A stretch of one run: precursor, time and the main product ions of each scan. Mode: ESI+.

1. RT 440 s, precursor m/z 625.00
mz=505.334 height=100; mz=431.261 height=61; mz=286.253 height=47; mz=298.253 height=45; mz=569.200 height=26; mz=207.066 height=24; mz=265.107 height=24; mz=560.247 height=23;
mz=506.338 height=23; mz=300.268 height=19; mz=149.023 height=17; mz=561.260 height=15; mz=511.158 height=15; mz=617.313 height=14; mz=424.173 height=14; mz=279.094 height=11;
mz=310.254 height=11; mz=280.206 height=10; mz=432.264 height=10; mz=274.255 height=10; mz=201.047 height=10; mz=272.256 height=10

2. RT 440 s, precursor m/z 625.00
mz=505.335 height=100; mz=431.261 height=50; mz=286.253 height=39; mz=298.253 height=38; mz=569.200 height=29; mz=506.339 height=25; mz=265.108 height=24; mz=560.247 height=24;
mz=207.065 height=23; mz=300.268 height=18; mz=149.023 height=17; mz=511.157 height=14; mz=561.258 height=13; mz=424.174 height=12; mz=272.258 height=11; mz=617.315 height=10;
mz=333.204 height=10; mz=201.047 height=10; mz=274.255 height=9; mz=432.265 height=9; mz=310.253 height=9; mz=280.206 height=9

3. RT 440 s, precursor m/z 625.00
mz=505.335 height=100; mz=431.261 height=39; mz=286.254 height=36; mz=298.253 height=35; mz=569.200 height=28; mz=207.066 height=26; mz=506.338 height=24; mz=560.248 height=23;
mz=265.108 height=22; mz=300.269 height=21; mz=149.024 height=18; mz=511.158 height=18; mz=561.260 height=14; mz=333.204 height=12; mz=272.257 height=10; mz=201.048 height=9;
mz=310.253 height=9; mz=617.314 height=8; mz=597.288 height=8; mz=570.204 height=8; mz=279.095 height=7; mz=280.206 height=7

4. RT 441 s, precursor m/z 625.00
mz=505.334 height=100; mz=286.253 height=31; mz=298.253 height=31; mz=431.261 height=31; mz=511.157 height=28; mz=569.199 height=26; mz=207.066 height=25; mz=506.337 height=24;
mz=265.108 height=23; mz=149.023 height=21; mz=560.247 height=21; mz=300.269 height=21; mz=333.203 height=13; mz=561.259 height=12; mz=551.115 height=11; mz=233.154 height=9;
mz=272.255 height=8; mz=310.254 height=8; mz=597.290 height=7; mz=279.095 height=7; mz=570.202 height=7; mz=280.206 height=7

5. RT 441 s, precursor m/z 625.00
mz=505.335 height=100; mz=511.158 height=61; mz=207.066 height=30; mz=298.253 height=29; mz=286.253 height=28; mz=265.108 height=27; mz=149.024 height=26; mz=431.260 height=24;
mz=506.339 height=24; mz=569.200 height=23; mz=300.269 height=19; mz=560.247 height=19; mz=512.161 height=15; mz=551.116 height=15; mz=233.154 height=15; mz=333.203 height=14;
mz=355.081 height=11; mz=561.259 height=11; mz=189.056 height=10; mz=297.040 height=8; mz=413.124 height=7; mz=597.290 height=7

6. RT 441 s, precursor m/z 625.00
mz=511.158 height=100; mz=505.335 height=80; mz=207.066 height=31; mz=265.108 height=30; mz=149.024 height=27; mz=512.161 height=26; mz=286.253 height=23; mz=298.253 height=22;
mz=506.339 height=20; mz=233.154 height=16; mz=355.081 height=16; mz=569.199 height=16; mz=560.247 height=15; mz=431.261 height=15; mz=300.269 height=14; mz=189.055 height=14;
mz=551.115 height=14; mz=471.166 height=13; mz=297.040 height=13; mz=333.204 height=11; mz=413.124 height=9; mz=561.261 height=9

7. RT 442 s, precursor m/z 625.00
mz=511.158 height=100; mz=505.335 height=49; mz=512.162 height=25; mz=207.066 height=23; mz=265.108 height=23; mz=149.024 height=21; mz=355.082 height=16; mz=298.253 height=13;
mz=189.055 height=13; mz=471.166 height=13; mz=286.253 height=12; mz=297.040 height=12; mz=506.338 height=11; mz=233.154 height=10; mz=551.116 height=9; mz=560.248 height=9;
mz=413.123 height=8; mz=569.199 height=8; mz=300.269 height=8; mz=431.261 height=7; mz=333.204 height=5; mz=561.260 height=5

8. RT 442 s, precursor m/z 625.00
mz=511.157 height=100; mz=505.335 height=37; mz=512.161 height=25; mz=207.066 height=21; mz=265.107 height=21; mz=149.023 height=19; mz=355.081 height=16; mz=471.165 height=13;
mz=189.055 height=13; mz=297.039 height=11; mz=286.253 height=10; mz=298.253 height=9; mz=506.337 height=9; mz=413.124 height=8; mz=551.116 height=6; mz=560.247 height=6;
mz=233.154 height=6; mz=300.269 height=6; mz=569.200 height=5; mz=513.163 height=5; mz=431.260 height=4; mz=247.097 height=4

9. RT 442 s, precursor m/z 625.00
mz=511.157 height=100; mz=505.335 height=35; mz=512.161 height=25; mz=265.107 height=21; mz=207.065 height=20; mz=149.023 height=18; mz=355.081 height=15; mz=471.165 height=13;
mz=189.055 height=12; mz=297.040 height=11; mz=286.253 height=9; mz=298.253 height=8; mz=506.338 height=8; mz=413.123 height=8; mz=560.246 height=6; mz=300.268 height=5;
mz=551.116 height=5; mz=513.164 height=4; mz=569.199 height=4; mz=233.154 height=4; mz=288.269 height=4; mz=247.097 height=4

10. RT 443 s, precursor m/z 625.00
mz=511.158 height=100; mz=505.335 height=38; mz=512.161 height=25; mz=265.108 height=21; mz=207.066 height=21; mz=149.023 height=18; mz=355.081 height=15; mz=471.165 height=13;
mz=189.055 height=12; mz=297.040 height=11; mz=286.253 height=10; mz=298.254 height=10; mz=506.338 height=9; mz=413.123 height=7; mz=560.248 height=6; mz=300.269 height=6;
mz=551.116 height=5; mz=513.164 height=4; mz=569.200 height=4; mz=288.268 height=4; mz=247.097 height=4; mz=472.169 height=3

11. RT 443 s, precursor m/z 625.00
mz=511.157 height=100; mz=505.335 height=51; mz=512.161 height=24; mz=265.107 height=22; mz=207.065 height=21; mz=149.023 height=19; mz=355.081 height=15; mz=298.253 height=13;
mz=286.253 height=13; mz=471.166 height=13; mz=506.338 height=12; mz=189.055 height=11; mz=297.040 height=10; mz=560.247 height=8; mz=300.269 height=8; mz=413.124 height=8;
mz=551.116 height=6; mz=569.201 height=5; mz=288.269 height=5; mz=513.165 height=4; mz=561.258 height=4; mz=229.048 height=3

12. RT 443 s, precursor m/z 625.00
mz=511.158 height=100; mz=505.335 height=74; mz=207.066 height=27; mz=265.107 height=26; mz=512.161 height=24; mz=149.024 height=23; mz=298.253 height=19; mz=286.253 height=19;
mz=506.338 height=17; mz=355.081 height=14; mz=300.268 height=12; mz=189.055 height=12; mz=471.165 height=11; mz=560.247 height=10; mz=297.040 height=10; mz=551.116 height=8;
mz=413.123 height=8; mz=569.200 height=8; mz=288.268 height=6; mz=229.048 height=5; mz=279.095 height=5; mz=201.048 height=5

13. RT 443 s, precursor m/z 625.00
mz=505.335 height=100; mz=511.157 height=99; mz=207.066 height=31; mz=265.107 height=28; mz=149.024 height=28; mz=286.253 height=28; mz=298.253 height=27; mz=506.339 height=24;
mz=512.161 height=23; mz=300.269 height=17; mz=355.082 height=15; mz=560.247 height=13; mz=551.115 height=12; mz=569.199 height=12; mz=189.056 height=11; mz=471.166 height=10;
mz=297.040 height=10; mz=413.125 height=9; mz=201.047 height=8; mz=229.048 height=7; mz=279.094 height=7; mz=333.204 height=7

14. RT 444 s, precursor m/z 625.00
mz=511.158 height=100; mz=505.335 height=97; mz=207.065 height=33; mz=265.108 height=30; mz=298.253 height=29; mz=286.253 height=28; mz=149.024 height=28; mz=512.161 height=24;
mz=506.337 height=22; mz=300.269 height=18; mz=355.081 height=14; mz=560.247 height=13; mz=569.200 height=13; mz=189.055 height=12; mz=551.117 height=12; mz=297.040 height=10;
mz=471.166 height=10; mz=413.124 height=10; mz=229.048 height=8; mz=333.203 height=8; mz=279.094 height=8; mz=549.360 height=8

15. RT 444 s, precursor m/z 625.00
mz=511.157 height=100; mz=505.335 height=61; mz=207.066 height=27; mz=512.161 height=25; mz=265.108 height=25; mz=149.023 height=23; mz=298.253 height=19; mz=286.253 height=18;
mz=355.082 height=15; mz=506.338 height=14; mz=300.268 height=13; mz=189.055 height=11; mz=297.039 height=11; mz=471.166 height=10; mz=413.123 height=9; mz=560.247 height=9;
mz=569.200 height=8; mz=605.366 height=7; mz=551.117 height=7; mz=333.203 height=6; mz=549.360 height=6; mz=229.048 height=6

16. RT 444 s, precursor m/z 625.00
mz=511.157 height=100; mz=505.334 height=36; mz=512.161 height=26; mz=207.065 height=21; mz=265.107 height=20; mz=149.023 height=19; mz=355.081 height=14; mz=298.253 height=12;
mz=286.253 height=12; mz=189.055 height=11; mz=471.166 height=11; mz=297.040 height=11; mz=300.268 height=8; mz=413.123 height=8; mz=506.338 height=8; mz=605.365 height=7;
mz=560.248 height=5; mz=453.115 height=5; mz=569.200 height=5; mz=333.204 height=5; mz=513.164 height=5; mz=277.178 height=4

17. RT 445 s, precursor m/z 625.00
mz=511.157 height=100; mz=512.161 height=25; mz=505.335 height=23; mz=207.065 height=19; mz=265.107 height=18; mz=149.023 height=17; mz=355.081 height=15; mz=471.165 height=11;
mz=189.055 height=10; mz=297.039 height=10; mz=298.253 height=9; mz=286.253 height=8; mz=413.123 height=8; mz=300.269 height=6; mz=506.338 height=5; mz=605.365 height=5;
mz=453.115 height=5; mz=513.163 height=5; mz=549.360 height=4; mz=560.247 height=4; mz=333.203 height=3; mz=569.200 height=3

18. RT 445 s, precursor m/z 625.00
mz=511.158 height=100; mz=512.161 height=25; mz=207.066 height=18; mz=265.107 height=17; mz=505.335 height=16; mz=149.023 height=16; mz=355.082 height=15; mz=471.166 height=11;
mz=189.055 height=11; mz=297.040 height=10; mz=298.253 height=8; mz=413.123 height=7; mz=286.253 height=7; mz=300.269 height=5; mz=453.115 height=5; mz=513.163 height=5;
mz=506.338 height=4; mz=549.360 height=3; mz=247.097 height=3; mz=511.386 height=3; mz=475.194 height=3; mz=605.366 height=3

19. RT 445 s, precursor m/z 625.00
mz=511.158 height=100; mz=512.161 height=25; mz=207.066 height=18; mz=265.108 height=17; mz=149.024 height=16; mz=355.081 height=14; mz=505.335 height=14; mz=471.165 height=11;
mz=189.055 height=11; mz=297.040 height=10; mz=298.253 height=8; mz=286.253 height=7; mz=413.124 height=7; mz=300.269 height=5; mz=513.164 height=5; mz=453.115 height=5;
mz=549.359 height=4; mz=511.386 height=3; mz=247.096 height=3; mz=506.339 height=3; mz=472.170 height=3; mz=356.085 height=3

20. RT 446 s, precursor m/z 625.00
mz=511.157 height=100; mz=512.161 height=24; mz=207.066 height=17; mz=265.107 height=17; mz=149.023 height=16; mz=355.081 height=14; mz=505.334 height=12; mz=471.165 height=11;
mz=189.055 height=10; mz=297.040 height=9; mz=298.253 height=9; mz=286.253 height=8; mz=413.123 height=7; mz=300.268 height=6; mz=513.163 height=5; mz=549.360 height=4;
mz=453.115 height=4; mz=432.308 height=4; mz=229.047 height=3; mz=247.097 height=3; mz=511.386 height=3; mz=506.337 height=3

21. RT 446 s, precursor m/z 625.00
mz=511.157 height=100; mz=512.161 height=24; mz=207.066 height=19; mz=149.024 height=17; mz=265.108 height=16; mz=505.335 height=13; mz=355.081 height=12; mz=298.253 height=12;
mz=286.253 height=10; mz=189.055 height=10; mz=471.166 height=9; mz=297.040 height=9; mz=300.269 height=8; mz=413.124 height=7; mz=549.359 height=6; mz=432.310 height=5;
mz=229.048 height=5; mz=513.163 height=5; mz=453.115 height=4; mz=335.219 height=3; mz=312.269 height=3; mz=333.204 height=3

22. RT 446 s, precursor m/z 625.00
mz=511.157 height=100; mz=512.161 height=24; mz=207.066 height=23; mz=149.024 height=20; mz=265.107 height=19; mz=298.253 height=16; mz=505.334 height=15; mz=286.253 height=14;
mz=355.081 height=11; mz=300.269 height=11; mz=189.055 height=9; mz=471.166 height=8; mz=549.359 height=8; mz=297.039 height=8; mz=229.048 height=7; mz=413.124 height=7;
mz=432.309 height=6; mz=201.047 height=4; mz=312.268 height=4; mz=288.268 height=4; mz=279.094 height=4; mz=277.178 height=4

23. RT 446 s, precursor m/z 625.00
mz=511.158 height=100; mz=207.065 height=26; mz=512.161 height=25; mz=149.024 height=23; mz=265.108 height=22; mz=298.253 height=21; mz=286.254 height=19; mz=505.334 height=17;
mz=300.268 height=14; mz=549.359 height=12; mz=229.047 height=12; mz=355.081 height=11; mz=189.055 height=8; mz=297.040 height=7; mz=413.123 height=7; mz=471.167 height=7;
mz=277.178 height=7; mz=312.268 height=7; mz=288.269 height=6; mz=201.047 height=6; mz=310.253 height=6; mz=279.094 height=6

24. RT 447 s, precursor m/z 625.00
mz=511.158 height=100; mz=207.066 height=31; mz=298.253 height=26; mz=149.024 height=26; mz=512.161 height=24; mz=265.108 height=24; mz=286.254 height=22; mz=300.270 height=20;
mz=505.335 height=16; mz=229.047 height=14; mz=549.361 height=13; mz=355.082 height=11; mz=277.179 height=10; mz=288.269 height=9; mz=609.159 height=9; mz=189.055 height=8;
mz=475.195 height=8; mz=413.124 height=8; mz=279.094 height=7; mz=297.040 height=7; mz=312.268 height=7; mz=135.081 height=7

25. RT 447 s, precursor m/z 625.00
mz=511.158 height=100; mz=207.066 height=34; mz=149.024 height=28; mz=265.108 height=28; mz=298.253 height=26; mz=286.254 height=23; mz=512.161 height=23; mz=300.269 height=20;
mz=229.048 height=16; mz=505.334 height=14; mz=277.178 height=13; mz=549.359 height=13; mz=355.082 height=12; mz=288.269 height=11; mz=475.195 height=10; mz=609.159 height=10;
mz=312.269 height=9; mz=189.055 height=9; mz=279.094 height=9; mz=201.048 height=8; mz=135.081 height=8; mz=351.214 height=8

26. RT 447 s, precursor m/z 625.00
mz=511.157 height=100; mz=207.065 height=31; mz=149.023 height=26; mz=265.107 height=25; mz=298.253 height=25; mz=512.161 height=23; mz=286.253 height=20; mz=300.268 height=18;
mz=277.178 height=16; mz=229.048 height=12; mz=549.360 height=11; mz=355.081 height=11; mz=475.194 height=10; mz=288.268 height=10; mz=189.056 height=9; mz=505.334 height=9;
mz=312.268 height=8; mz=297.040 height=8; mz=609.160 height=8; mz=201.047 height=8; mz=413.123 height=8; mz=279.094 height=7

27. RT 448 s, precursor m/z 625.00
mz=511.158 height=100; mz=207.065 height=29; mz=149.023 height=24; mz=265.107 height=24; mz=512.161 height=23; mz=298.253 height=23; mz=286.253 height=18; mz=277.178 height=18;
mz=300.269 height=18; mz=355.082 height=13; mz=443.234 height=12; mz=189.055 height=10; mz=229.047 height=10; mz=549.360 height=9; mz=288.269 height=9; mz=475.196 height=9;
mz=297.039 height=8; mz=413.124 height=8; mz=471.166 height=8; mz=312.268 height=8; mz=505.333 height=8; mz=279.094 height=7

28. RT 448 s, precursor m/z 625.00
mz=511.157 height=100; mz=207.065 height=27; mz=149.023 height=25; mz=512.161 height=24; mz=298.253 height=23; mz=265.107 height=23; mz=277.178 height=20; mz=300.269 height=19;
mz=286.253 height=19; mz=443.233 height=14; mz=355.081 height=13; mz=549.360 height=9; mz=189.055 height=9; mz=413.124 height=9; mz=297.039 height=9; mz=288.269 height=9;
mz=471.165 height=9; mz=312.269 height=8; mz=229.047 height=8; mz=505.334 height=7; mz=201.047 height=7; mz=279.094 height=7

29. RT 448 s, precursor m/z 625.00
mz=511.157 height=100; mz=207.065 height=29; mz=298.253 height=28; mz=149.023 height=26; mz=277.178 height=26; mz=265.107 height=26; mz=512.161 height=24; mz=300.269 height=24;
mz=286.253 height=21; mz=443.234 height=15; mz=355.081 height=14; mz=312.268 height=10; mz=189.055 height=10; mz=471.165 height=10; mz=201.047 height=10; mz=279.094 height=10;
mz=549.359 height=9; mz=288.269 height=9; mz=297.040 height=9; mz=593.386 height=9; mz=413.123 height=9; mz=373.144 height=8

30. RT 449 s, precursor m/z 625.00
mz=511.158 height=100; mz=277.178 height=36; mz=298.253 height=36; mz=207.066 height=34; mz=300.268 height=33; mz=265.107 height=31; mz=286.253 height=29; mz=149.024 height=28;
mz=512.161 height=25; mz=307.188 height=17; mz=355.082 height=16; mz=443.232 height=15; mz=288.269 height=14; mz=593.387 height=13; mz=312.270 height=13; mz=363.215 height=13;
mz=201.047 height=12; mz=373.142 height=12; mz=189.055 height=11; mz=279.094 height=11; mz=471.166 height=11; mz=549.360 height=10

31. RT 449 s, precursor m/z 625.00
mz=511.158 height=100; mz=277.178 height=52; mz=300.269 height=52; mz=298.254 height=52; mz=207.066 height=43; mz=286.253 height=41; mz=265.108 height=40; mz=149.024 height=37;
mz=307.188 height=34; mz=288.269 height=23; mz=512.162 height=23; mz=593.387 height=21; mz=363.215 height=21; mz=201.047 height=21; mz=312.270 height=18; mz=373.143 height=18;
mz=279.094 height=17; mz=91.055 height=15; mz=335.219 height=15; mz=333.204 height=15; mz=310.253 height=15; mz=84.960 height=15

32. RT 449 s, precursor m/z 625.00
mz=300.269 height=100; mz=511.157 height=94; mz=298.254 height=90; mz=277.178 height=72; mz=286.253 height=69; mz=207.066 height=68; mz=307.188 height=65; mz=265.108 height=61;
mz=149.024 height=57; mz=288.269 height=48; mz=312.270 height=42; mz=593.386 height=41; mz=363.214 height=40; mz=201.048 height=35; mz=279.093 height=30; mz=333.204 height=28;
mz=335.220 height=27; mz=310.254 height=26; mz=349.198 height=25; mz=91.055 height=24; mz=275.199 height=23; mz=373.144 height=23

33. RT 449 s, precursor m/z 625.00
mz=300.269 height=100; mz=298.253 height=82; mz=286.254 height=65; mz=307.188 height=60; mz=207.066 height=55; mz=265.108 height=49; mz=277.178 height=49; mz=149.024 height=46;
mz=593.386 height=45; mz=288.270 height=41; mz=511.158 height=40; mz=363.215 height=37; mz=312.269 height=37; mz=333.204 height=29; mz=349.197 height=29; mz=279.094 height=27;
mz=201.047 height=27; mz=310.254 height=24; mz=335.218 height=24; mz=282.222 height=23; mz=84.960 height=22; mz=91.054 height=20

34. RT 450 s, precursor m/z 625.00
mz=300.269 height=100; mz=298.253 height=75; mz=286.253 height=65; mz=307.188 height=56; mz=207.066 height=52; mz=265.108 height=47; mz=149.024 height=40; mz=593.385 height=39;
mz=277.178 height=37; mz=312.269 height=37; mz=363.215 height=35; mz=288.269 height=34; mz=349.199 height=31; mz=279.094 height=31; mz=201.047 height=31; mz=333.203 height=28;
mz=310.254 height=24; mz=335.219 height=22; mz=84.960 height=22; mz=282.222 height=22; mz=91.055 height=21; mz=503.319 height=21

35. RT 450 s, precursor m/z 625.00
mz=300.269 height=100; mz=298.253 height=77; mz=286.254 height=65; mz=307.189 height=53; mz=207.065 height=50; mz=265.108 height=46; mz=593.385 height=40; mz=149.024 height=37;
mz=312.269 height=35; mz=363.215 height=35; mz=349.199 height=32; mz=279.095 height=32; mz=277.178 height=31; mz=333.203 height=31; mz=288.269 height=30; mz=201.047 height=28;
mz=503.318 height=24; mz=310.253 height=24; mz=84.960 height=22; mz=335.220 height=21; mz=282.221 height=21; mz=135.081 height=21

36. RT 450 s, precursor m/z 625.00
mz=300.268 height=100; mz=298.253 height=87; mz=286.253 height=63; mz=307.189 height=58; mz=207.065 height=57; mz=265.107 height=53; mz=593.385 height=46; mz=312.268 height=44;
mz=135.081 height=41; mz=149.024 height=38; mz=349.198 height=37; mz=363.214 height=35; mz=333.203 height=33; mz=288.269 height=31; mz=201.047 height=30; mz=503.318 height=30;
mz=277.177 height=30; mz=279.094 height=29; mz=84.960 height=25; mz=310.253 height=24; mz=335.219 height=24; mz=91.054 height=23

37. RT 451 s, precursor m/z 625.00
mz=300.269 height=100; mz=298.254 height=81; mz=286.254 height=65; mz=135.081 height=65; mz=307.188 height=52; mz=207.066 height=52; mz=265.108 height=50; mz=593.385 height=43;
mz=312.269 height=43; mz=149.024 height=39; mz=503.318 height=34; mz=363.215 height=33; mz=349.199 height=33; mz=288.269 height=31; mz=201.048 height=30; mz=328.152 height=30;
mz=277.177 height=29; mz=279.094 height=29; mz=333.203 height=27; mz=84.960 height=25; mz=282.223 height=23; mz=310.253 height=22

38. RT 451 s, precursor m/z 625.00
mz=300.269 height=100; mz=135.081 height=83; mz=298.254 height=72; mz=286.254 height=55; mz=207.066 height=52; mz=265.107 height=46; mz=328.153 height=43; mz=312.270 height=42;
mz=307.189 height=40; mz=593.387 height=34; mz=149.024 height=33; mz=288.270 height=31; mz=279.095 height=29; mz=333.204 height=27; mz=503.320 height=27; mz=201.047 height=26;
mz=277.179 height=25; mz=349.199 height=25; mz=363.216 height=25; mz=310.254 height=25; mz=84.960 height=24; mz=335.219 height=22

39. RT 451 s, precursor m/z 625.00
mz=300.269 height=100; mz=135.081 height=90; mz=298.254 height=65; mz=328.152 height=49; mz=286.253 height=49; mz=207.066 height=42; mz=312.269 height=40; mz=265.107 height=38;
mz=503.320 height=30; mz=201.047 height=30; mz=593.386 height=30; mz=307.189 height=29; mz=149.024 height=29; mz=279.094 height=28; mz=288.270 height=25; mz=333.204 height=25;
mz=335.221 height=25; mz=310.253 height=20; mz=91.055 height=20; mz=277.178 height=20; mz=363.216 height=20; mz=349.199 height=19

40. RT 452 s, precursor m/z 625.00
mz=300.269 height=100; mz=135.081 height=78; mz=298.254 height=58; mz=286.253 height=44; mz=328.152 height=41; mz=207.067 height=40; mz=312.269 height=36; mz=265.107 height=33;
mz=279.093 height=27; mz=201.047 height=26; mz=333.204 height=26; mz=149.024 height=25; mz=503.319 height=24; mz=288.269 height=23; mz=335.220 height=23; mz=593.387 height=21;
mz=307.189 height=21; mz=301.272 height=20; mz=84.960 height=20; mz=310.254 height=19; mz=349.199 height=19; mz=91.055 height=17

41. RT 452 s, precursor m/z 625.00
mz=300.269 height=100; mz=135.081 height=51; mz=298.253 height=49; mz=286.253 height=40; mz=207.066 height=35; mz=312.268 height=32; mz=265.108 height=28; mz=328.152 height=26;
mz=503.319 height=22; mz=333.203 height=21; mz=201.047 height=21; mz=149.024 height=20; mz=288.269 height=19; mz=335.219 height=18; mz=593.386 height=18; mz=279.095 height=18;
mz=301.273 height=18; mz=307.188 height=17; mz=84.960 height=16; mz=310.253 height=15; mz=294.223 height=15; mz=429.189 height=15

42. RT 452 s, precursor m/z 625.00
mz=300.269 height=100; mz=298.253 height=47; mz=286.253 height=39; mz=312.269 height=36; mz=135.081 height=35; mz=207.066 height=31; mz=265.107 height=30; mz=503.320 height=23;
mz=333.203 height=23; mz=149.024 height=22; mz=335.219 height=22; mz=288.269 height=22; mz=201.048 height=21; mz=301.272 height=21; mz=279.094 height=20; mz=84.960 height=18;
mz=310.254 height=18; mz=307.188 height=16; mz=91.055 height=16; mz=328.153 height=16; mz=349.197 height=15; mz=429.189 height=14

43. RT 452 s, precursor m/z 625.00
mz=300.269 height=100; mz=298.254 height=47; mz=312.269 height=43; mz=286.254 height=41; mz=207.066 height=35; mz=265.108 height=29; mz=288.269 height=25; mz=201.048 height=24;
mz=333.203 height=23; mz=149.024 height=22; mz=335.219 height=22; mz=503.319 height=21; mz=135.081 height=20; mz=279.094 height=20; mz=307.188 height=20; mz=301.273 height=20;
mz=84.960 height=18; mz=310.253 height=16; mz=91.055 height=14; mz=437.160 height=14; mz=349.199 height=14; mz=282.222 height=14

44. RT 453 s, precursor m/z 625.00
mz=300.269 height=100; mz=298.253 height=51; mz=312.269 height=50; mz=286.253 height=42; mz=288.269 height=42; mz=207.066 height=37; mz=265.107 height=36; mz=333.204 height=29;
mz=307.189 height=28; mz=201.048 height=27; mz=279.094 height=24; mz=335.218 height=24; mz=149.023 height=24; mz=503.318 height=22; mz=84.960 height=21; mz=310.253 height=21;
mz=301.273 height=20; mz=437.158 height=18; mz=240.196 height=18; mz=282.223 height=17; mz=135.081 height=17; mz=294.222 height=17

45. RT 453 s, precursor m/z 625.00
mz=300.269 height=100; mz=288.269 height=60; mz=312.268 height=57; mz=298.253 height=50; mz=286.254 height=42; mz=207.066 height=36; mz=265.107 height=35; mz=333.204 height=32;
mz=149.024 height=28; mz=201.048 height=27; mz=279.094 height=26; mz=335.220 height=26; mz=307.188 height=26; mz=503.317 height=21; mz=84.960 height=19; mz=301.273 height=19;
mz=282.222 height=19; mz=349.197 height=18; mz=91.055 height=18; mz=310.253 height=17; mz=437.158 height=16; mz=393.224 height=16

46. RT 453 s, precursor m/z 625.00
mz=300.269 height=100; mz=288.269 height=75; mz=312.269 height=58; mz=298.253 height=53; mz=286.253 height=39; mz=207.066 height=39; mz=265.107 height=39; mz=333.204 height=34;
mz=149.024 height=32; mz=201.048 height=28; mz=609.157 height=26; mz=279.095 height=26; mz=335.219 height=22; mz=393.224 height=21; mz=349.199 height=21; mz=307.188 height=20;
mz=84.960 height=20; mz=437.158 height=20; mz=282.222 height=19; mz=503.317 height=17; mz=310.253 height=17; mz=91.055 height=16

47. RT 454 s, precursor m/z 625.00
mz=300.269 height=100; mz=288.269 height=74; mz=312.268 height=52; mz=298.253 height=51; mz=333.204 height=44; mz=265.107 height=41; mz=207.066 height=40; mz=286.253 height=39;
mz=149.023 height=28; mz=201.047 height=27; mz=335.218 height=26; mz=279.094 height=26; mz=609.157 height=26; mz=349.199 height=24; mz=84.960 height=23; mz=393.225 height=20;
mz=301.272 height=18; mz=437.158 height=18; mz=310.253 height=18; mz=91.055 height=17; mz=282.223 height=16; mz=503.317 height=15

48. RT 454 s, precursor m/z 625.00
mz=300.269 height=100; mz=288.269 height=60; mz=298.253 height=50; mz=312.268 height=50; mz=333.204 height=49; mz=265.108 height=41; mz=207.065 height=40; mz=306.291 height=32;
mz=286.253 height=31; mz=335.219 height=28; mz=201.047 height=27; mz=609.159 height=26; mz=149.024 height=26; mz=279.094 height=26; mz=471.270 height=25; mz=349.197 height=24;
mz=382.163 height=21; mz=301.273 height=20; mz=84.960 height=20; mz=91.055 height=17; mz=393.226 height=16; mz=503.319 height=16

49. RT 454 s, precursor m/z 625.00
mz=300.269 height=100; mz=306.291 height=62; mz=333.204 height=53; mz=288.269 height=45; mz=298.253 height=44; mz=312.269 height=42; mz=207.065 height=41; mz=265.108 height=38;
mz=471.270 height=38; mz=286.254 height=36; mz=349.199 height=34; mz=335.219 height=28; mz=149.024 height=26; mz=382.163 height=26; mz=609.157 height=24; mz=201.047 height=24;
mz=279.094 height=22; mz=301.272 height=20; mz=84.960 height=17; mz=597.360 height=17; mz=280.206 height=16; mz=282.223 height=16

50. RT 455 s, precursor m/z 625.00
mz=300.269 height=100; mz=306.291 height=85; mz=333.204 height=47; mz=471.271 height=45; mz=312.269 height=40; mz=298.254 height=39; mz=265.107 height=37; mz=207.066 height=37;
mz=349.199 height=34; mz=288.269 height=34; mz=335.218 height=30; mz=286.253 height=28; mz=279.094 height=24; mz=149.024 height=24; mz=201.047 height=23; mz=382.164 height=22;
mz=609.159 height=21; mz=301.272 height=19; mz=84.960 height=19; mz=343.209 height=18; mz=597.360 height=16; mz=91.055 height=15

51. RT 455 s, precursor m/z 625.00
mz=300.269 height=100; mz=306.291 height=74; mz=312.269 height=35; mz=333.204 height=35; mz=265.108 height=33; mz=298.254 height=33; mz=471.271 height=32; mz=207.065 height=30;
mz=349.198 height=29; mz=335.220 height=26; mz=288.269 height=21; mz=201.047 height=21; mz=286.253 height=21; mz=301.272 height=21; mz=149.024 height=19; mz=279.093 height=18;
mz=609.159 height=16; mz=339.123 height=16; mz=343.210 height=15; mz=382.162 height=14; mz=84.960 height=13; mz=91.055 height=12

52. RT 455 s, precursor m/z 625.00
mz=300.269 height=100; mz=306.291 height=49; mz=312.269 height=30; mz=265.108 height=26; mz=298.254 height=25; mz=207.066 height=24; mz=349.198 height=24; mz=333.204 height=22;
mz=335.220 height=22; mz=471.271 height=19; mz=301.273 height=19; mz=288.269 height=17; mz=286.253 height=17; mz=201.047 height=17; mz=149.024 height=16; mz=279.094 height=16;
mz=609.159 height=13; mz=339.122 height=13; mz=343.208 height=12; mz=84.960 height=11; mz=91.054 height=11; mz=236.144 height=11

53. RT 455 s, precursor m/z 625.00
mz=300.269 height=100; mz=312.269 height=28; mz=306.291 height=27; mz=265.108 height=24; mz=298.253 height=23; mz=207.066 height=21; mz=301.272 height=21; mz=349.199 height=20;
mz=335.219 height=19; mz=286.253 height=17; mz=333.204 height=16; mz=288.270 height=15; mz=201.047 height=14; mz=609.159 height=14; mz=149.024 height=13; mz=279.095 height=12;
mz=84.960 height=12; mz=471.272 height=11; mz=236.143 height=10; mz=339.121 height=10; mz=343.210 height=9; mz=119.085 height=8

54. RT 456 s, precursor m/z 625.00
mz=300.269 height=100; mz=312.269 height=31; mz=207.065 height=24; mz=298.254 height=24; mz=265.108 height=23; mz=301.273 height=22; mz=349.199 height=19; mz=335.219 height=18;
mz=333.204 height=17; mz=286.254 height=15; mz=288.269 height=15; mz=149.024 height=15; mz=306.290 height=14; mz=609.158 height=14; mz=201.047 height=14; mz=279.094 height=13;
mz=84.960 height=12; mz=236.144 height=11; mz=339.123 height=10; mz=91.055 height=10; mz=310.253 height=9; mz=437.160 height=9

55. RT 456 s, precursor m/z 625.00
mz=300.269 height=100; mz=312.269 height=37; mz=265.108 height=26; mz=207.066 height=26; mz=298.253 height=25; mz=301.273 height=21; mz=201.047 height=19; mz=333.205 height=18;
mz=149.024 height=18; mz=286.253 height=18; mz=288.269 height=18; mz=349.199 height=17; mz=335.218 height=17; mz=279.094 height=17; mz=609.159 height=16; mz=84.961 height=13;
mz=236.144 height=12; mz=119.087 height=12; mz=91.055 height=11; mz=407.239 height=11; mz=310.253 height=10; mz=282.222 height=10

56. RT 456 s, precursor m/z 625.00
mz=300.269 height=100; mz=312.269 height=44; mz=207.066 height=33; mz=298.253 height=33; mz=265.108 height=31; mz=286.254 height=25; mz=333.204 height=25; mz=279.095 height=25;
mz=201.047 height=22; mz=288.270 height=20; mz=149.024 height=20; mz=301.272 height=19; mz=335.219 height=18; mz=609.158 height=17; mz=349.200 height=16; mz=84.960 height=16;
mz=91.055 height=15; mz=407.241 height=13; mz=294.223 height=13; mz=105.071 height=13; mz=321.204 height=13; mz=119.086 height=12

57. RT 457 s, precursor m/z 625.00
mz=300.269 height=100; mz=312.269 height=49; mz=333.204 height=36; mz=265.108 height=35; mz=207.066 height=35; mz=298.254 height=34; mz=201.048 height=27; mz=279.094 height=25;
mz=286.253 height=22; mz=288.269 height=21; mz=84.960 height=21; mz=149.023 height=20; mz=335.219 height=19; mz=91.055 height=18; mz=609.159 height=18; mz=301.273 height=18;
mz=349.199 height=16; mz=105.071 height=15; mz=282.223 height=15; mz=119.086 height=15; mz=145.102 height=15; mz=310.253 height=14

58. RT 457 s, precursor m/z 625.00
mz=300.269 height=100; mz=312.269 height=60; mz=333.204 height=43; mz=298.254 height=41; mz=207.066 height=40; mz=265.107 height=37; mz=201.047 height=30; mz=286.254 height=28;
mz=279.094 height=26; mz=149.024 height=26; mz=288.269 height=25; mz=335.219 height=22; mz=91.055 height=22; mz=301.274 height=21; mz=84.960 height=19; mz=145.102 height=18;
mz=349.199 height=18; mz=105.071 height=17; mz=119.086 height=17; mz=375.215 height=16; mz=609.159 height=16; mz=282.222 height=16

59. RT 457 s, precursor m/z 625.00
mz=300.269 height=100; mz=312.269 height=65; mz=333.204 height=50; mz=265.108 height=47; mz=298.254 height=46; mz=207.065 height=45; mz=201.047 height=32; mz=279.094 height=29;
mz=288.268 height=29; mz=149.023 height=29; mz=286.254 height=28; mz=335.218 height=28; mz=314.284 height=27; mz=84.960 height=26; mz=91.055 height=22; mz=145.101 height=22;
mz=282.222 height=21; mz=351.211 height=21; mz=301.273 height=20; mz=375.215 height=20; mz=105.070 height=19; mz=294.223 height=18

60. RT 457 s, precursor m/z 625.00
mz=300.269 height=100; mz=312.269 height=67; mz=333.204 height=49; mz=207.066 height=47; mz=265.109 height=44; mz=298.253 height=41; mz=314.285 height=35; mz=335.219 height=34;
mz=351.206 height=33; mz=288.269 height=29; mz=279.095 height=28; mz=286.253 height=27; mz=201.048 height=27; mz=84.960 height=26; mz=149.024 height=25; mz=91.054 height=22;
mz=301.274 height=22; mz=375.215 height=21; mz=389.229 height=20; mz=321.204 height=19; mz=397.185 height=19; mz=145.102 height=19

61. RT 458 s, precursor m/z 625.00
mz=300.269 height=100; mz=312.268 height=64; mz=265.108 height=44; mz=333.203 height=43; mz=207.066 height=42; mz=298.253 height=41; mz=314.284 height=41; mz=335.218 height=39;
mz=201.047 height=32; mz=279.095 height=32; mz=288.269 height=31; mz=351.206 height=31; mz=149.024 height=27; mz=286.253 height=26; mz=91.054 height=26; mz=611.303 height=23;
mz=84.960 height=22; mz=135.081 height=22; mz=282.222 height=20; mz=389.230 height=20; mz=375.217 height=20; mz=397.186 height=20

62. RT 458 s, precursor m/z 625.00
mz=300.269 height=100; mz=312.268 height=65; mz=207.066 height=45; mz=611.303 height=44; mz=265.108 height=43; mz=335.218 height=43; mz=298.254 height=40; mz=201.048 height=38;
mz=333.203 height=38; mz=314.284 height=37; mz=351.207 height=36; mz=279.095 height=35; mz=288.269 height=35; mz=135.081 height=29; mz=286.254 height=29; mz=149.024 height=26;
mz=91.054 height=26; mz=84.960 height=23; mz=282.221 height=22; mz=397.184 height=20; mz=310.253 height=20; mz=107.086 height=19

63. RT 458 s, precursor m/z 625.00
mz=300.269 height=100; mz=312.269 height=67; mz=611.305 height=67; mz=333.203 height=48; mz=207.066 height=45; mz=335.219 height=42; mz=265.108 height=42; mz=298.253 height=36;
mz=351.205 height=35; mz=288.269 height=34; mz=314.284 height=31; mz=201.047 height=31; mz=149.024 height=30; mz=279.095 height=30; mz=135.081 height=29; mz=286.255 height=25;
mz=91.055 height=24; mz=84.959 height=24; mz=322.180 height=23; mz=612.309 height=21; mz=607.374 height=20; mz=310.254 height=19

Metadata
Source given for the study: cover crops
Study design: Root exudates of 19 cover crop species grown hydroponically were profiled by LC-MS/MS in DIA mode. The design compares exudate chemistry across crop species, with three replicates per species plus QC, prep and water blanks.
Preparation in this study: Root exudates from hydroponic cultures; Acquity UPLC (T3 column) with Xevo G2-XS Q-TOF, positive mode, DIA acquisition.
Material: root exudate
Setting: hydroponic
Method: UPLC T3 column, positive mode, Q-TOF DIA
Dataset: CoverCrop RootExudates LCMS/MS DIA
